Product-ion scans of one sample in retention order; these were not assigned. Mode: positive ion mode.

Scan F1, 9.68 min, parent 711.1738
mz,intensity
81.030,309
87.043,280
99.079,516
101.095,185
108.086,790
117.092,999
118.093,171
137.107,208
166.127,280
175.134,593
186.123,255
195.151,185
206.139,164
215.147,265
224.171,184
233.173,259
244.169,207
447.296,224
505.333,248
621.417,149
708.578,165
709.595,393

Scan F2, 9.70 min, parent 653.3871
mz,intensity
121.100,74
123.113,96
127.109,46
132.101,57
163.150,83
180.070,46
183.102,58
193.075,49
215.144,54
243.089,46
264.259,51
264.277,62
301.024,46
312.063,49
337.105,210
343.223,50
344.232,66
397.236,47
632.633,64
651.502,66
651.545,80
653.388,999

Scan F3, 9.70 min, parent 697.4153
mz,intensity
79.052,38
81.072,65
101.069,47
109.100,90
117.089,55
137.106,38
141.094,72
145.106,41
149.132,38
158.093,38
199.056,44
235.137,54
276.281,45
339.296,39
343.231,48
393.189,51
401.223,61
403.193,53
694.491,51
695.535,45
695.577,66
697.413,999

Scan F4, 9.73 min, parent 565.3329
mz,intensity
89.065,37
97.103,45
109.100,44
117.108,32
119.084,31
120.082,30
121.089,37
214.142,30
228.090,36
244.216,43
260.237,105
261.236,53
281.309,39
282.282,81
283.292,41
284.295,54
312.316,61
545.508,31
546.518,32
550.553,61
563.422,31
565.336,999

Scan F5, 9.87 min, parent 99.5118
mz,intensity
79.995,103
82.939,77
83.996,101
88.007,199
97.009,999
97.999,166

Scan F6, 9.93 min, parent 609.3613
mz,intensity
93.070,25
96.053,28
115.071,30
117.961,53
125.097,31
129.071,27
158.986,27
163.153,27
170.054,35
175.135,31
183.064,74
201.166,34
236.237,37
241.268,25
243.095,26
295.151,28
313.257,27
337.105,32
590.580,39
607.485,72
607.534,30
609.360,999

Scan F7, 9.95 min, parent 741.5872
mz,intensity
81.070,67
121.101,92
147.117,44
186.123,47
215.146,63
227.091,55
313.203,58
351.214,47
380.759,52
401.231,43
403.205,44
411.367,45
438.294,67
467.313,90
501.401,44
525.347,48
525.843,52
725.500,57
737.511,56
737.645,51
739.544,45
741.590,999

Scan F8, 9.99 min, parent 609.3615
mz,intensity
149.129,82
156.075,50
170.051,84
171.116,49
176.121,48
198.047,50
208.096,55
213.130,48
236.237,66
264.270,91
273.137,79
279.245,60
283.155,48
287.129,56
373.269,66
380.179,67
505.374,64
606.476,79
606.511,84
607.473,77
607.527,82
609.360,999

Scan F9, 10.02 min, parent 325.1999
mz,intensity
80.946,142
90.977,329
122.030,44
152.064,51
165.059,84
186.061,64
208.890,49
227.862,44
237.117,53
243.884,64
243.902,47
253.903,56
261.898,58
267.123,58
269.134,80
273.115,51
306.166,45
315.128,60
323.111,51
323.191,58
323.266,58
325.200,999

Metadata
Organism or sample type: Homo sapiens
MS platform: maXis
Extract: ethanol extraction
Material: stool
Recent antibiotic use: <1 month
Data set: CMI - UVA Fecal Metabolomics 10.11.2018
